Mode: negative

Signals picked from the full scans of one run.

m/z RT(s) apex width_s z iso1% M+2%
1468.134 292 7.2e1 6 - - -
693.131 292 6.1e1 5 - - -
892.081 292 6.1e1 5 - - -
1072.142 292 5.8e1 4 - - -
563.134 292 5.7e1 6 - - -
1205.038 292 5.1e1 7 - - -
562.130 292 5.1e1 6 - - -
1473.149 292 4.9e1 6 - - -
1466.131 292 4.9e1 6 - - -
1153.096 292 4.8e1 6 - - -
617.058 292 3.8e1 10 - - -
932.930 292 3.7e1 8 - - -
748.063 292 3.5e1 5 - - -
727.079 292 3.1e1 9 - - -
190.888 292 2.9e1 12 - - -
934.926 292 2.7e1 6 - - -
164.046 293 4.0e2 5 - - -
483.972 293 1.1e2 7 - - -
717.098 293 9.8e1 7 - - -
480.958 293 6.5e1 8 - - -
1201.034 293 5.7e1 5 1 110 -
876.970 293 4.9e1 7 - - -
894.069 293 4.6e1 8 - - -
751.076 293 4.4e1 5 - - -
721.059 293 3.7e1 11 - - -
514.965 293 3.2e1 4 - - -
777.034 293 2.8e1 4 - - -
193.051 294 1.5e2 6 - - -
741.066 294 8.4e1 9 - - -
878.964 294 4.4e1 8 - - -
1136.081 294 3.9e1 5 - - -
178.844 294 3.0e1 19 - - -
216.906 294 2.7e1 9 - - -
577.157 295 4.7e2 6 - - -
397.005 295 4.4e1 8 - - -
156.895 295 3.9e1 47 - - -
917.231 295 3.8e1 8 - - -
161.894 295 3.7e1 4 - - -
463.943 296 5.7e1 8 - - -
260.898 296 4.4e1 9 - - -
339.073 297 7.2e2 3 - - -
115.003 297 2.8e2 4 - - -
619.062 297 1.8e2 6 1 28 59
1133.071 297 1.7e2 7 - - -
1132.079 297 1.3e2 3 - - -
1128.063 297 1.3e2 3 1 105 -
740.072 297 1.0e2 8 - - -
1135.070 297 8.8e1 8 - - -
719.055 297 6.0e1 8 - - -
1127.067 297 5.9e1 7 - - -
421.994 297 5.4e1 7 - - -
159.896 297 4.4e1 70 - - -
257.897 297 4.3e1 3 - - -
1527.073 297 4.3e1 7 - - -
789.001 297 3.9e1 4 - - -
254.899 297 2.8e1 4 - - -
368.958 297 2.6e1 8 - - -
436.042 298 2.7e1 18 - - -
1179.296 300 2.9e2 4 1 71 -
494.085 300 4.4e1 4 - - -
357.137 302 1.5e2 6 - - -
505.143 303 5.2e1 6 - - -
389.123 304 2.0e2 3 1 26 -
416.107 305 6.4e2 9 - - -
417.113 306 4.0e2 3 - - -
418.107 306 2.7e2 4 - - -
578.160 311 1.0e2 8 - - -
577.157 314 3.5e2 8 - - -
462.091 315 2.0e3 4 1 37 37
416.109 315 1.5e2 4 - - -
478.091 316 6.8e2 3 1 20 -
419.135 317 3.4e2 3 - - -
160.893 319 4.7e1 32 - - -
591.172 324 2.4e3 4 1 32 5
695.097 324 1.2e2 3 - - -
694.099 324 7.5e1 4 - - -
161.894 325 3.3e1 24 - - -
158.894 333 3.1e1 22 - - -
757.227 334 2.8e1 6 - - -
577.160 343 1.4e2 7 - - -
775.321 343 1.1e2 4 1 56 -
591.172 344 1.3e3 4 1 29 -
693.100 344 1.4e2 6 1 33 44
156.895 348 3.8e1 49 - - -
492.111 354 2.6e1 5 1 27 -
430.125 356 1.0e2 5 - - -
476.104 359 2.9e3 5 - - -
477.110 360 1.6e3 4 - - -
478.109 360 1.4e3 4 1 22 -
353.105 360 2.0e2 5 - - -
532.035 360 1.9e2 4 - - -
341.105 360 9.7e1 5 - - -
580.034 360 6.6e1 3 - - -
605.988 360 4.2e1 7 - - -
492.107 361 8.9e2 5 1 24 21
487.128 361 1.3e2 5 - - -
160.895 365 5.0e1 34 - - -
158.894 365 3.2e1 14 - - -
159.895 366 4.5e1 97 - - -
591.173 371 2.5e2 6 - - -
693.100 371 2.8e1 4 - - -
159.892 374 3.3e1 10 - - -
161.894 379 3.6e1 62 - - -
592.172 379 3.5e1 5 - - -
164.895 380 4.2e1 53 - - -
156.893 380 3.5e1 8 - - -
185.036 382 7.8e1 4 - - -
179.110 382 5.5e1 4 - - -
162.894 392 7.9e1 291 - - -
156.896 393 3.8e1 104 - - -
158.893 393 3.4e1 39 - - -
146.899 404 3.3e1 90 - - -
444.138 409 9.7e1 7 - - -
161.892 412 3.1e1 16 - - -
158.895 417 3.0e1 6 - - -
160.893 420 4.9e1 38 - - -
158.893 427 3.2e1 12 - - -
161.895 429 3.5e1 17 - - -
146.900 431 3.1e1 16 - - -
164.896 433 2.9e1 12 - - -
158.893 438 3.3e1 84 - - -
161.893 440 3.5e1 8 - - -
159.894 446 3.9e1 105 - - -
161.894 446 3.2e1 38 - - -
144.897 446 2.6e1 14 - - -
122.970 448 4.0e1 286 - - -
115.922 455 2.6e1 63 - - -
146.900 457 3.5e1 66 - - -
160.895 465 4.4e1 7 - - -
164.895 467 3.4e1 60 - - -
156.898 469 2.7e1 8 - - -
160.895 482 3.7e1 11 - - -
144.894 491 2.5e1 10 - - -
115.922 493 2.7e1 33 - - -
115.919 504 2.6e1 7 - - -
164.897 511 2.8e1 13 - - -
156.896 515 3.1e1 35 - - -
115.922 519 3.0e1 23 - - -
161.893 520 3.1e1 68 - - -
100.969 527 8.7e1 593 - - -
158.894 533 3.4e1 35 - - -
115.924 533 2.6e1 7 - - -
160.892 542 3.8e1 7 - - -
164.895 542 3.1e1 37 - - -
156.895 544 3.2e1 54 - - -
530.094 551 5.2e1 19 - - -
159.892 552 3.2e1 10 - - -
162.896 556 5.2e1 10 - - -
161.895 563 2.5e1 8 - - -
159.894 564 2.9e1 15 - - -
164.897 566 2.7e1 14 - - -
161.892 570 2.8e1 29 - - -
200.894 570 2.5e1 12 - - -
164.892 574 2.7e1 13 - - -
159.894 576 3.7e1 32 - - -
200.896 593 2.5e1 6 - - -
164.893 598 2.7e1 12 - - -
200.894 600 3.2e1 10 - - -
721.369 614 3.0e1 12 - - -
200.893 614 3.0e1 23 - - -
161.896 614 2.5e1 10 - - -
158.896 615 2.5e1 21 - - -
159.894 617 3.2e1 31 - - -
158.893 620 2.8e1 32 - - -
160.894 636 3.8e1 124 - - -
122.973 638 2.9e1 13 - - -
200.896 646 2.9e1 11 - - -
159.894 650 3.3e1 19 - - -
200.892 656 2.9e1 15 - - -
164.895 666 2.8e1 45 - - -
156.894 671 2.7e1 31 - - -
200.893 684 3.7e1 18 - - -
162.896 693 3.8e1 14 - - -
653.381 696 3.5e1 8 - - -
699.382 696 3.0e1 8 - - -
265.147 708 4.8e1 15 - - -
505.261 708 3.8e1 16 - - -
200.893 715 3.0e1 23 - - -
162.894 728 3.4e1 55 - - -
100.934 749 3.0e1 32 - - -
160.891 751 2.6e1 27 - - -
485.285 764 8.6e1 32 1 49 -
486.293 768 3.5e1 9 - - -
100.935 769 3.3e1 22 - - -
200.896 774 2.6e1 7 - - -
122.970 774 2.5e1 40 - - -
200.892 785 3.1e1 15 - - -
200.893 803 3.4e1 14 - - -
485.290 806 2.7e1 11 - - -
802.561 808 2.5e1 12 - - -
162.893 809 3.2e1 55 - - -
802.554 822 2.5e1 5 - - -
200.893 841 3.5e1 42 - - -
100.935 844 3.3e1 45 - - -
160.894 864 2.7e1 54 - - -
803.569 865 3.0e1 23 - - -
802.563 869 5.1e1 39 - - -
159.894 874 2.5e1 45 - - -
802.557 881 6.0e1 6 - - -
802.567 884 6.0e1 13 - - -
